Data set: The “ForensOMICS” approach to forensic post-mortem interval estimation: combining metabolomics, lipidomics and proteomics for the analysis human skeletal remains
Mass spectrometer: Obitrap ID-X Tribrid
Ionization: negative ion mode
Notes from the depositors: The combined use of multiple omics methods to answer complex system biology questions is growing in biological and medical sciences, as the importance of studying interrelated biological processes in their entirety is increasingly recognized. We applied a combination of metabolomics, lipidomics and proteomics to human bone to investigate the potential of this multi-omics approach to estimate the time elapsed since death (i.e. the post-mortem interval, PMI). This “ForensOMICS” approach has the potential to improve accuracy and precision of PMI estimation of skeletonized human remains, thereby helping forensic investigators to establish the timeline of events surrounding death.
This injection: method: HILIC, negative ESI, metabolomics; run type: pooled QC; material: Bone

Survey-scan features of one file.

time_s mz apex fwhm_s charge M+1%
536 814.639 7.1e4 5 - -
536 958.733 5.6e4 11 - -
536 819.659 5.0e4 8 - -
537 937.733 1.1e5 8 1 72
537 641.545 7.0e4 4 - -
537 996.717 6.4e4 29 - -
537 1035.768 5.0e4 5 1 74
538 614.526 1.0e5 5 1 47
538 698.590 8.4e4 6 - -
538 686.591 5.0e4 6 1 53
538 791.604 4.7e4 16 - -
539 1123.603 1.1e5 6 1 78
539 929.704 1.1e5 21 - -
539 668.581 4.9e4 5 1 53
539 1055.616 2.5e5 5 1 62
539 875.660 1.1e5 16 - -
539 874.662 1.1e5 5 - -
539 983.616 7.6e4 6 - -
539 903.689 7.3e4 19 - -
539 1191.590 6.8e4 4 1 46
539 1129.620 6.7e4 5 1 52
539 1039.639 6.1e4 8 1 91
539 942.645 6.0e4 6 - -
539 1005.602 5.0e4 3 - -
540 915.630 1.9e5 5 1 57
540 1061.633 1.6e5 6 1 68
540 971.652 1.4e5 5 1 91
540 863.767 9.7e4 5 1 62
540 636.555 4.8e4 6 - -
541 909.638 7.7e4 5 1 67
541 676.586 2.4e5 5 1 42
541 612.555 1.5e5 5 1 47
541 761.570 1.1e5 4 1 51
541 864.819 5.6e4 3 - -
542 870.664 9.8e4 6 1 41
542 811.628 1.9e5 5 1 45
542 778.625 1.4e5 5 1 34
542 650.570 1.4e5 6 - -
542 1019.773 1.0e5 9 1 55
542 962.771 9.6e4 7 - -
542 833.614 8.4e4 4 1 46
542 1166.773 6.1e4 5 1 88
542 979.741 5.9e4 3 1 86
542 984.620 5.7e4 6 - -
543 883.687 1.3e5 7 1 71
543 769.621 1.0e5 6 1 58
543 1097.588 7.6e4 6 1 70
543 883.619 5.6e4 3 - -
543 931.614 4.6e4 12 - -
543 684.423 2.5e5 94 - -
543 1029.601 1.5e5 6 1 57
543 889.614 1.3e5 5 1 49
543 945.637 1.1e5 6 1 60
543 1035.618 9.6e4 6 1 66
543 957.601 5.4e4 5 - -
543 477.342 4.8e4 29 - -
544 771.631 2.2e5 5 1 51
544 845.651 6.1e4 6 - -
544 651.573 5.7e4 6 - -
545 859.626 1.5e5 5 1 65
545 600.374 6.4e4 58 - -
545 817.653 2.4e5 11 1 65
545 1011.757 7.5e4 23 - -
545 863.658 6.8e4 11 1 61
545 894.671 6.6e4 8 - -
545 1041.757 6.5e4 6 - -
545 915.701 5.1e4 6 - -
546 685.422 1.1e5 80 - -
546 720.589 1.0e5 5 1 51
546 551.539 9.4e4 4 1 42
546 684.612 6.7e4 5 - -
546 897.696 6.1e4 32 - -
546 746.520 5.6e4 5 - -
546 700.607 7.2e4 6 1 59
548 1009.751 2.2e5 21 - -
548 1088.726 5.3e4 13 1 48
548 629.490 1.1e5 4 1 34
548 639.518 9.6e4 5 1 46
548 1081.707 7.9e4 6 - -
548 832.450 4.6e4 60 - -
549 683.526 2.2e5 5 1 29
549 1015.740 2.1e5 41 - -
549 1035.727 2.1e5 19 - -
549 943.721 1.7e5 14 1 52
549 895.683 1.2e5 16 1 62
549 1087.722 1.0e5 5 - -
549 811.628 6.8e4 5 - -
549 960.715 5.2e4 12 - -
549 1022.746 5.2e4 9 - -
549 529.460 4.6e4 5 - -
550 655.505 2.1e5 5 1 59
550 665.534 2.1e5 4 1 53
550 957.715 1.5e5 16 1 79
550 1010.753 1.5e5 22 - -
550 445.258 1.4e5 16 1 27
550 841.638 1.3e5 3 1 52
550 682.525 1.0e5 5 - -
550 1062.747 1.0e5 17 1 60
550 904.702 7.0e4 5 - -
550 577.554 5.5e4 10 - -
